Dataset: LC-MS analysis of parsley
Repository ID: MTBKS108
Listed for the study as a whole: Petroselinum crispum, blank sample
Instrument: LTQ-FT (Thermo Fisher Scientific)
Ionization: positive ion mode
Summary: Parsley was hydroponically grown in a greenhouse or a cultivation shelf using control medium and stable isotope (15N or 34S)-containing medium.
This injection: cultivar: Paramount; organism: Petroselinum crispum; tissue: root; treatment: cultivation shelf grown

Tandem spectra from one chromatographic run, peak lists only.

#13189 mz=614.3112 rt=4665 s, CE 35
539.3454 0.18
549.0010 0.19
553.7661 0.18
567.6174 0.29
568.3725 0.20
570.3885 0.18
573.5200 0.17
581.7546 0.17
595.5016 1.00
596.5073 0.67

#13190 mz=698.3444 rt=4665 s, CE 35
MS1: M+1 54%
391.3262 0.07
423.3800 0.05
466.2658 0.15
551.4318 0.98
569.3384 1.00
623.4504 0.10
679.4509 0.04
680.5081 0.11

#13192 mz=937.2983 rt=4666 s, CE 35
351.2736 0.18
505.2492 0.20
695.5529 0.18
808.4146 0.26
817.0576 0.26
857.8655 0.24
886.4722 0.20
900.8420 0.17
918.3275 0.57
919.4155 1.00

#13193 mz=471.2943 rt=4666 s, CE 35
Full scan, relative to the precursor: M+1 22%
218.1656 0.23
309.2779 0.85
397.4849 0.28
406.7532 0.26
417.4301 0.24
430.1892 0.50
435.3413 0.22
452.8033 0.31
453.4596 0.60
462.1525 1.00

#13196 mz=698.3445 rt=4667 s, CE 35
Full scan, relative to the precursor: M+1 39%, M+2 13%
391.3102 0.07
466.2284 0.16
551.4149 0.79
569.4061 1.00
623.4147 0.13
680.3994 0.13

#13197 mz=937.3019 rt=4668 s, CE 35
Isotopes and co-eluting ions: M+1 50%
634.6260 0.15
637.2836 0.12
772.3301 0.15
791.4188 0.13
799.4476 0.14
802.6821 0.09
807.2995 0.10
837.1520 0.11
918.6130 1.00
919.5230 0.19

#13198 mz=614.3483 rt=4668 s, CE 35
407.3843 0.25
411.5024 0.16
443.0732 0.19
539.8559 0.17
557.9611 0.17
567.6455 0.18
591.8224 0.17
595.3658 0.39
596.4471 1.00
604.7824 0.52

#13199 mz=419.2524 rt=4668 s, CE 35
144.0488 0.06
239.1450 0.17
273.3264 0.07
373.3466 0.07
374.4028 0.06
383.3208 0.26
384.4088 0.19
390.4220 0.05
401.2774 1.00
402.2727 0.55

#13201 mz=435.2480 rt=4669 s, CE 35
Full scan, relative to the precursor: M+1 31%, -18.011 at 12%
403.2789 1.00
417.2627 0.14

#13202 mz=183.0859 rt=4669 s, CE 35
129.0595 0.11
141.9208 0.09
147.0526 0.63
164.9911 1.00

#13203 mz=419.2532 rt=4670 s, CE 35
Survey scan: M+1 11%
144.0722 0.06
239.1096 0.15
259.2046 0.05
273.1737 0.07
373.2932 0.06
374.2702 0.06
383.3192 0.32
384.3859 0.18
401.2812 1.00
402.2758 0.53

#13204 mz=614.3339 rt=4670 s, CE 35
420.3394 0.18
466.3472 0.24
551.7532 0.26
570.4667 0.18
576.0406 0.26
581.6196 0.21
587.2746 0.17
595.4489 0.72
596.3776 1.00
597.3015 0.45

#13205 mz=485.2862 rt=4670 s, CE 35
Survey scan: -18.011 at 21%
353.3904 0.21
372.4613 0.22
411.3723 0.21
440.6606 0.17
442.6560 0.20
448.3013 0.21
453.4558 0.16
466.4822 0.35
467.4442 1.00
475.9713 0.34

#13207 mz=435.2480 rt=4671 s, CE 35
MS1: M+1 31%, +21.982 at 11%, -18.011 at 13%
403.2696 1.00
417.2552 0.20

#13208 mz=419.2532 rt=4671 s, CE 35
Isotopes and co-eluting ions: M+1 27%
144.0049 0.07
239.1335 0.17
259.2054 0.06
273.2520 0.05
373.3317 0.08
374.3161 0.05
383.3444 0.33
384.3428 0.18
401.3126 1.00
402.3322 0.62

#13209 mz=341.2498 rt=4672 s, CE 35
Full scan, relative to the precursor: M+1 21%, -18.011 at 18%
135.1649 0.04
247.3000 0.06
323.2505 1.00

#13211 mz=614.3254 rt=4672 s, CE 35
372.2037 0.20
400.3807 0.29
451.0842 0.25
462.2828 0.56
555.4723 0.24
565.8409 0.25
569.5408 0.25
595.3605 0.54
596.3332 1.00
605.4340 0.43

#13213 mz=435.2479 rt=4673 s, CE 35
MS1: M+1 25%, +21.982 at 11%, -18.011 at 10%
403.2715 1.00
417.1729 0.28

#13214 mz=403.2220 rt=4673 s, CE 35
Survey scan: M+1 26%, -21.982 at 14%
251.1779 0.09
257.2930 0.09
274.2084 0.16
333.3148 0.08
340.1797 0.10
357.2126 0.09
358.2541 0.09
375.2776 0.62
385.2928 0.47
386.2663 1.00

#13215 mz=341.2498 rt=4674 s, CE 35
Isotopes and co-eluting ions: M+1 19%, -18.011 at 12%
135.1060 0.04
247.2921 0.06
323.2643 1.00

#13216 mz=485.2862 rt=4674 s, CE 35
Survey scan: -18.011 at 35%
181.0019 0.09
211.0904 0.10
382.3270 0.11
421.0183 0.10
439.2720 0.14
451.5034 0.09
453.2495 0.13
462.2570 0.18
467.2883 1.00
476.0513 0.19

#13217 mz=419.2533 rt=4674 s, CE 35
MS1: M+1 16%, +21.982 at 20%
143.9767 0.11
239.1181 0.18
259.2420 0.08
374.2849 0.06
383.3443 0.34
384.3227 0.31
385.3708 0.06
401.3327 1.00
402.2814 0.91
403.2972 0.19

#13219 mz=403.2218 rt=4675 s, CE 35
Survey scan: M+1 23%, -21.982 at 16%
251.1729 0.09
257.2553 0.10
274.2706 0.17
340.2122 0.10
357.2604 0.09
358.2618 0.09
368.2329 0.09
375.2975 0.66
385.3040 0.53
386.2698 1.00

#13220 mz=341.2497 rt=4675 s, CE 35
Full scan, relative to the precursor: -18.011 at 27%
135.1190 0.04
247.2517 0.05
323.2831 1.00

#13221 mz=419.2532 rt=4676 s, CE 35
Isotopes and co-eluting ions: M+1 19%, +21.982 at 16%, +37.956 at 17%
144.0056 0.09
239.1245 0.18
259.1747 0.08
373.4433 0.08
383.3146 0.30
384.3414 0.32
385.2875 0.07
401.2903 0.97
402.2970 1.00
403.3553 0.20

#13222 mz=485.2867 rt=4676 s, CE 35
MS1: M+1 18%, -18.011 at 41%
244.9890 0.21
411.8390 0.22
420.3673 0.20
438.2990 0.21
439.4360 0.17
441.4072 0.18
449.3624 0.20
467.3748 1.00
475.8984 0.17
476.7950 0.18

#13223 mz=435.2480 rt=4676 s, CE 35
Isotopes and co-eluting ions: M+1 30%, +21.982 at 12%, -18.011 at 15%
161.0960 0.10
187.1674 0.05
239.1123 0.10
267.2011 0.05
275.0910 0.05
400.2979 0.11
403.3315 0.98
404.3587 1.00
417.2621 0.83
418.3786 0.61

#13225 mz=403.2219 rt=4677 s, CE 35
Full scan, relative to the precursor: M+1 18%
251.1912 0.13
257.2294 0.12
274.2027 0.17
340.1866 0.13
357.2762 0.10
358.2523 0.10
368.2141 0.10
375.2385 0.81
385.2597 0.63
386.2488 1.00

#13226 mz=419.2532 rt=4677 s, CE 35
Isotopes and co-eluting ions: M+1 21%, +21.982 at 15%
144.0685 0.09
239.1412 0.20
259.2182 0.09
373.3135 0.06
383.3352 0.33
384.3562 0.33
385.3845 0.07
401.3686 1.00
402.2652 0.94
403.3030 0.21

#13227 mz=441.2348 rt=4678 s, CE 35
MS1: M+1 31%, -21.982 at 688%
209.1178 0.45
290.1267 0.49
367.8360 0.23
381.3895 0.36
397.3380 0.33
409.2869 0.96
413.3675 0.30
422.4050 0.39
423.3311 1.00
424.4020 0.51

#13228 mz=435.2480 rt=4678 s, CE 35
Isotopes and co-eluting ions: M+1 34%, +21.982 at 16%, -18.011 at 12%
143.9822 0.08
161.1239 0.12
186.9828 0.10
239.1878 0.16
399.3017 0.08
400.3069 0.13
403.2840 1.00
404.2903 0.99
417.2597 0.97
418.2627 0.86

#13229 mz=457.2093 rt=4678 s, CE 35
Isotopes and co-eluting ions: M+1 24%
209.0352 1.00
263.2267 0.10
331.1833 0.04
396.2713 0.07
411.3853 0.05
413.3772 0.13
438.2325 0.05
439.3127 0.17
447.4596 0.11
448.4263 0.06

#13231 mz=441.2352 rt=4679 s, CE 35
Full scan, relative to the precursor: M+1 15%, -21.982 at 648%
209.0734 0.42
248.1765 0.20
290.2396 0.30
365.3306 0.27
381.4160 0.25
409.3484 1.00
413.3482 0.23
422.2832 0.25
423.3293 0.92
424.3034 0.46

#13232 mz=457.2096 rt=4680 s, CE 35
209.0789 1.00
263.0732 0.15
396.1759 0.09
411.3329 0.07
413.1952 0.14
425.3696 0.06
438.3169 0.08
439.2853 0.16
447.3803 0.10
448.3486 0.07

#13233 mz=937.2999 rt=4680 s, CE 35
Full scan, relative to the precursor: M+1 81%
679.2911 0.38
771.3436 0.29
781.5585 0.35
793.8150 0.40
799.1100 1.00
817.7056 0.53
837.6566 0.38
901.4434 0.30
919.3188 0.70
920.3456 0.74

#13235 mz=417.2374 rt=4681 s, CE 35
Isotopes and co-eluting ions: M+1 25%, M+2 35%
179.0875 0.18
239.1714 1.00
265.1267 0.17
267.0688 0.14
322.2859 0.10
340.3932 0.23
372.4278 0.09
389.2840 0.61
399.3577 0.67
400.3313 1.00

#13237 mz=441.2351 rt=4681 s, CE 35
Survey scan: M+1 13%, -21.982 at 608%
167.0748 0.12
209.0886 0.32
248.1881 0.19
290.1767 0.38
365.1454 0.12
381.3376 0.27
409.2336 0.72
413.3554 0.18
423.2161 1.00
424.3743 0.38

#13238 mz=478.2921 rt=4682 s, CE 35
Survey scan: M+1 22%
337.3113 1.00
460.3866 0.05

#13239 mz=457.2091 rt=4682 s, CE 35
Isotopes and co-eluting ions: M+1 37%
209.1096 1.00
263.0934 0.12
393.1251 0.04
396.2661 0.07
413.3303 0.14
425.3000 0.04
438.3089 0.04
439.3311 0.20
447.4250 0.15

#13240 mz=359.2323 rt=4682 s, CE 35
276.2275 0.11
282.3010 0.05
299.2593 0.04
300.2326 0.06
314.3113 0.10
324.3481 0.11
331.3407 0.13
340.3391 0.10
341.2812 0.47
342.3478 1.00

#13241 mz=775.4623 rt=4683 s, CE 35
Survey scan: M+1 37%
499.4575 0.06
510.3267 0.04
515.4297 0.20
527.4243 0.40
533.4252 0.07
545.4178 0.09
739.6733 0.13
740.6799 0.10
757.5715 1.00
758.7025 0.10

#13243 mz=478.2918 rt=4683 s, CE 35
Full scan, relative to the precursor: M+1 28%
337.3206 1.00

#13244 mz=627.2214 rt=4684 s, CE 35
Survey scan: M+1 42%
299.1116 0.07
351.1334 1.00
365.1200 0.13
385.7534 0.06
395.0599 0.04
471.1443 0.04
489.0956 0.46
591.0920 0.06
608.6173 0.13
609.5031 0.17

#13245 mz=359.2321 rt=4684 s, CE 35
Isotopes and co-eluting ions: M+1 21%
276.2210 0.12
300.2510 0.07
314.3052 0.15
324.2889 0.10
331.3361 0.12
341.3827 0.34
342.3288 1.00

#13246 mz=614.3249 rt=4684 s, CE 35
445.9703 0.18
524.4229 0.28
525.2927 0.24
533.7621 0.17
554.2427 0.26
555.4603 0.28
568.1301 0.17
595.4090 0.88
596.4280 1.00
597.5114 0.40

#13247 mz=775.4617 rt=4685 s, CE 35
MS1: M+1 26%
391.2209 0.06
498.5416 0.05
515.4145 0.33
527.3547 0.32
533.4974 0.07
545.6374 0.08
739.4789 0.07
740.6884 0.15
757.5959 1.00
758.6453 0.10

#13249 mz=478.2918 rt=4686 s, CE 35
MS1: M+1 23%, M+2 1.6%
337.3293 1.00
460.2159 0.05

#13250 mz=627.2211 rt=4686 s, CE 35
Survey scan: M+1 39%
351.2181 1.00
365.2603 0.07
471.2433 0.06
488.2394 0.06
489.0609 0.30
608.5552 0.10
609.3499 0.07

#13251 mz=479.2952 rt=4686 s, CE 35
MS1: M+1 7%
337.3398 1.00
338.3158 0.44
460.2845 0.05

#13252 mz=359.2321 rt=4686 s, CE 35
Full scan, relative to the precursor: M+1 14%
276.2003 0.11
296.3346 0.04
300.3377 0.05
313.3171 0.05
314.2465 0.13
324.3719 0.10
331.2887 0.13
341.4161 0.32
342.2930 1.00

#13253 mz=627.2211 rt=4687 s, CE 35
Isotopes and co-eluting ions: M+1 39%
351.1671 1.00
352.2518 0.12
365.2191 0.09
471.1861 0.06
488.9602 0.49
490.1609 0.07
507.2387 0.05
591.4606 0.04
609.1773 0.17
610.2116 0.06

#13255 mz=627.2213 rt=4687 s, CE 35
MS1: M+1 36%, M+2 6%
299.2553 0.05
351.1701 1.00
365.1649 0.09
471.1421 0.05
488.3197 0.07
489.1573 0.30
591.3839 0.04
609.2006 0.13

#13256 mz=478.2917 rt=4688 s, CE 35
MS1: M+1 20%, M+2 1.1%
337.3357 1.00
338.3157 0.49
460.2419 0.05

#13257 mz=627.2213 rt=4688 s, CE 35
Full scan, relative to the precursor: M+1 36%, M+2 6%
299.0502 0.05
351.1331 1.00
352.1428 0.10
365.1367 0.08
471.2260 0.05
488.4780 0.07
489.1093 0.38
506.9792 0.05
591.3273 0.05
609.1863 0.12

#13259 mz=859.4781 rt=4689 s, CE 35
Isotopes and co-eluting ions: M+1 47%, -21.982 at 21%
439.2900 0.83
441.3464 1.00
442.4263 0.89
443.3127 0.16
570.2022 0.14
801.6750 0.15
805.7588 0.16
814.8226 0.16
840.4321 0.71
841.3413 0.49

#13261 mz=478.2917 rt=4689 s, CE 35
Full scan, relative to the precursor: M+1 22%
337.3686 1.00
338.3538 0.35
460.3016 0.04

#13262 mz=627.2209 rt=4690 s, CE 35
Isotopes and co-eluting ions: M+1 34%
299.1356 0.04
351.1613 1.00
365.1989 0.09
471.2615 0.05
488.3055 0.06
489.0351 0.33
591.3968 0.04
609.1815 0.10

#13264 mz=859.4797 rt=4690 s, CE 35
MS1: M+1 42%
439.3513 0.37
440.4217 0.44
441.3547 1.00
442.3976 0.40
443.3250 0.10
520.9593 0.09
798.4611 0.09
816.0579 0.20
840.6616 0.49
841.6682 0.34

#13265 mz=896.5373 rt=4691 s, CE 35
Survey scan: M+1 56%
418.3652 0.13
531.5029 0.10
536.6307 0.11
588.6419 0.12
700.6411 0.30
710.3383 0.14
734.6816 0.12
739.4136 0.10
877.5966 0.28
878.5658 1.00

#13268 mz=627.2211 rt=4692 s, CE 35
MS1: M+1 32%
351.1702 0.78
352.2108 1.00
353.3427 0.06
365.2152 0.07
366.1943 0.08
472.3719 0.07
488.8736 0.09
489.9660 0.63
592.2673 0.10
610.2664 0.23

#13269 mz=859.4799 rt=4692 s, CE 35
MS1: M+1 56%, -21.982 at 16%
439.4021 0.60
440.4814 1.00
441.4886 0.88
442.3871 0.72
665.5477 0.16
797.4384 0.16
814.7971 0.23
816.1321 0.20
840.3669 0.22
841.0703 0.16

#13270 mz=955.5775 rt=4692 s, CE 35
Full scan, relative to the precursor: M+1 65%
337.2616 0.53
478.2034 1.00
692.8648 0.08
825.5323 0.18
892.7097 0.20
893.3941 0.10
910.6318 0.07
922.5344 0.11
936.4690 0.11
937.6613 0.17

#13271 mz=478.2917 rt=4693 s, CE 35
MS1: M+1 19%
337.3313 0.22
338.3522 1.00
339.3688 0.41
461.1714 0.05

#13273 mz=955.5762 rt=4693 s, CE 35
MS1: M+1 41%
337.3800 0.77
468.4814 0.08
478.2528 1.00
647.5912 0.13
825.7656 0.31
894.5756 0.08
911.7733 0.11
922.6401 0.14
936.9324 0.21
937.7260 0.17

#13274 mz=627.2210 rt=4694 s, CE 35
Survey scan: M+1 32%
351.1628 0.87
352.1507 1.00
365.1990 0.08
366.2501 0.07
472.2098 0.07
486.2536 0.08
489.1495 0.35
490.1750 0.64
592.3621 0.08
610.1585 0.28

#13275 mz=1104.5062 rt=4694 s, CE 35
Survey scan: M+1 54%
780.7592 0.50
843.6035 0.15
956.4506 0.55
1002.5781 0.82
1058.4607 1.00

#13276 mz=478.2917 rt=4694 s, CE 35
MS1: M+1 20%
338.3667 1.00
339.3734 0.31
461.3618 0.06

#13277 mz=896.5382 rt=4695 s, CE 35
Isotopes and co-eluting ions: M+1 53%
347.2632 0.45
582.9989 0.35
588.7065 0.72
615.7674 0.34
767.3832 0.41
768.7199 0.36
834.2614 1.00
835.7539 0.39
877.8229 0.53
878.6874 0.76

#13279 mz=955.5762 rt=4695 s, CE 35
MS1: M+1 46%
337.3356 0.75
477.5703 0.15
478.3256 1.00
807.4775 0.09
825.5945 0.28
892.4476 0.09
893.1806 0.13
911.2064 0.07
936.6382 0.25
937.6342 0.10

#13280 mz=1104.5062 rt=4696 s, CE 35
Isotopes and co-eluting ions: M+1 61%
465.1346 0.07
695.7937 0.18
1060.5592 0.25
1065.5366 1.00
1069.7869 0.16
1074.6765 0.13
1086.2299 0.09

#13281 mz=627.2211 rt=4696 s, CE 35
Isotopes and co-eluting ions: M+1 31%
299.1234 0.05
351.1532 0.81
352.1129 1.00
365.1844 0.07
366.2491 0.10
472.3454 0.06
489.2997 0.24
490.0783 0.54
592.3309 0.06
610.2309 0.24

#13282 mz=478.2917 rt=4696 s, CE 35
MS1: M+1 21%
337.3217 0.19
338.3391 1.00
339.3987 0.30
461.2576 0.05

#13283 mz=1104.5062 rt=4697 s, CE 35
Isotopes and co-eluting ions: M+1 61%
356.1934 0.57
438.9603 0.32
957.4088 0.28
964.1583 0.41
985.3047 0.72
1005.7947 0.20
1011.7163 1.00
1043.4207 0.18
1044.1256 0.34
1086.4565 0.26

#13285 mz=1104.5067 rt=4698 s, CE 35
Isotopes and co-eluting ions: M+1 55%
743.2941 0.54
764.6308 1.00
792.8015 0.16
795.3635 0.18
908.0089 0.20
939.5291 0.32
1071.9458 0.56
1086.7122 0.23

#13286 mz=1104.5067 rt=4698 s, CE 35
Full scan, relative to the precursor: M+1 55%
387.1828 0.11
478.1793 0.20
717.2152 0.87
806.5248 0.29
855.5680 0.25
916.0710 0.37
939.2223 0.14
967.6992 0.32
986.5699 0.22
1078.5490 1.00

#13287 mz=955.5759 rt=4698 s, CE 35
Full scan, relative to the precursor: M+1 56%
478.1862 1.00

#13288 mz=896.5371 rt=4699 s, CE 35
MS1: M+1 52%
457.4279 0.17
493.4391 0.14
504.5350 0.34
566.3575 0.17
591.5520 0.18
680.2592 0.18
827.4393 0.15
859.6268 0.20
861.4867 0.17
878.4831 1.00

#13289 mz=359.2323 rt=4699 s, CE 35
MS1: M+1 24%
276.1986 0.10
282.2408 0.04
300.3273 0.05
314.2925 0.12
324.2428 0.10
331.2882 0.13
342.2963 1.00
343.3423 0.29

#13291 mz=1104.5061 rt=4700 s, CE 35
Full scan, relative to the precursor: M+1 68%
541.2835 0.19
561.4076 0.65
795.8005 0.39
942.8685 1.00
943.9098 0.84
974.4856 0.43
984.8167 0.85
1045.5112 0.45
1063.1434 0.78
1076.9441 0.63

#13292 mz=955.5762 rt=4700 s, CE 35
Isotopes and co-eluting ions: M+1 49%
337.2816 0.58
478.1951 1.00

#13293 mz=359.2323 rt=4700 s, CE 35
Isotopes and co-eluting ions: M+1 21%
276.2039 0.10
300.2164 0.05
314.3107 0.12
324.2843 0.10
331.3069 0.12
342.3037 1.00
343.2588 0.26

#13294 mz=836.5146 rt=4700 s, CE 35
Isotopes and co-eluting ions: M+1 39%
575.0288 0.18
614.6776 0.12
773.6524 0.13
789.9262 0.16
793.5321 0.18
804.4532 0.30
808.6879 0.16
817.6318 0.38
818.5975 1.00
826.8956 0.20

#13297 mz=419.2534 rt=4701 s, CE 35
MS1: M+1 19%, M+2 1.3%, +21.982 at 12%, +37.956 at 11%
144.0593 0.08
239.0643 0.18
259.1518 0.06
373.3564 0.09
383.3092 0.36
384.3009 0.23
391.3181 0.05
401.3104 1.00
402.2951 0.67

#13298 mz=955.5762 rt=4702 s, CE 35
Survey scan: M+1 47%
337.3160 0.61
478.2551 1.00

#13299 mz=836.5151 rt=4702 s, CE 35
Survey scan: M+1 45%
263.2331 0.22
399.4380 0.18
426.4754 0.28
549.6179 0.28
666.4028 0.33
760.6730 0.26
792.3553 0.50
808.8277 0.20
817.5939 0.39
818.4727 1.00

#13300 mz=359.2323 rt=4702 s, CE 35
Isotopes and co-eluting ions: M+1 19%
276.2032 0.11
300.2365 0.04
314.3012 0.14
324.2917 0.09
331.2878 0.13
341.2668 0.17
342.2727 1.00
343.3520 0.28

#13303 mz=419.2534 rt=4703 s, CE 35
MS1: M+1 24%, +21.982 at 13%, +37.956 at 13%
144.0597 0.08
239.1775 0.21
258.2245 0.05
259.2084 0.06
373.3362 0.08
374.3878 0.06
383.3113 0.36
384.3698 0.22
401.2869 1.00
402.2646 0.68

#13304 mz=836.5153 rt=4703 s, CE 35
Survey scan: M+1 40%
379.3161 0.90
534.4858 0.50
555.5904 0.71
581.6028 0.52
650.8620 0.51
679.4523 0.74
775.5544 0.54
804.6417 0.60
808.2460 0.51
818.6020 1.00

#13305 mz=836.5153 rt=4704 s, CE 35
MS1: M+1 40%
537.7149 0.21
597.1890 0.33
659.7162 0.20
665.3615 0.20
693.7462 0.17
712.2496 0.19
747.0042 0.22
808.6733 0.20
818.5369 0.26
819.3950 1.00

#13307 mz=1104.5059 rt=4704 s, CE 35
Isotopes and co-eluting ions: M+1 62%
427.2983 0.64
627.2295 0.57
771.4523 0.78
821.7405 0.52
958.9250 1.00
977.4841 0.44
999.8033 0.68
1008.8702 0.40
1087.5581 0.85
1088.6102 0.99

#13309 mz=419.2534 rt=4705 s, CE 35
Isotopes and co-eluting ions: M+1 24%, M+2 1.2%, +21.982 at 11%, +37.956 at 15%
144.1067 0.09
239.1681 0.19
259.2569 0.09
276.2325 0.05
373.2781 0.07
374.3851 0.04
383.2982 0.42
384.3609 0.21
401.2891 1.00
402.3020 0.64

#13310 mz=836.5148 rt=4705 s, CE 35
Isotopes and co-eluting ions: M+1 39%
248.0773 0.48
360.2370 0.58
647.3093 0.44
709.7646 0.75
733.7145 0.41
739.6724 1.00
777.6215 0.42
792.7292 0.52
805.6658 0.60
807.1492 0.64

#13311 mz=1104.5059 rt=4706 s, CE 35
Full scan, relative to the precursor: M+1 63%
429.5199 0.29
491.5554 0.24
730.0211 0.44
951.6470 0.75
967.2587 0.45
971.9723 0.28
1046.4056 1.00
1050.3246 0.77
1088.7975 0.85
1089.4736 0.70

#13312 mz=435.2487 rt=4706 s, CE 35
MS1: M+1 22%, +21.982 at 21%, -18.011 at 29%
144.1081 0.04
161.0694 0.09
187.0863 0.06
239.1097 0.13
389.3105 0.04
399.2820 0.07
400.3329 0.05
403.2884 0.06
417.2306 1.00
418.3009 0.05

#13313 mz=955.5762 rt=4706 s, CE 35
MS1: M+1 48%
337.3474 0.64
338.4186 0.45
478.1884 1.00
479.2021 0.86

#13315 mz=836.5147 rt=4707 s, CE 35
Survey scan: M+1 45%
480.4458 0.29
656.6448 0.40
663.3268 0.30
719.7847 0.25
776.5809 0.26
779.6111 0.29
790.4525 0.27
805.5161 0.41
818.5696 0.49
819.4858 1.00

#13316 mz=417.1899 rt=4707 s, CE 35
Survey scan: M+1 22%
169.0400 0.21
203.1768 0.24
227.2122 0.20
239.1681 0.99
241.1930 0.22
333.2084 0.56
340.2657 0.22
389.4032 0.70
399.2874 0.91
400.3397 1.00

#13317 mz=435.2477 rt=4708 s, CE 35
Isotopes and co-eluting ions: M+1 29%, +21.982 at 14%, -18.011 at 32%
143.9843 0.05
161.1514 0.10
187.1421 0.08
239.1460 0.11
389.3228 0.05
399.3563 0.07
400.4571 0.06
403.3229 0.08
417.2260 1.00
418.3562 0.04

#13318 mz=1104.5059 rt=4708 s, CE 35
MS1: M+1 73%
534.4862 0.57
575.7817 0.26
600.8326 0.24
1001.6284 0.83
1009.5366 1.00
1026.7202 0.59
1044.1536 0.26
1062.7043 0.58

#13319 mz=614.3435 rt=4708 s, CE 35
393.0910 0.17
418.3237 0.19
462.3323 0.41
483.7794 0.16
553.7351 0.17
555.4127 0.15
595.3870 0.51
596.4233 1.00
597.5044 0.21
604.9915 0.12
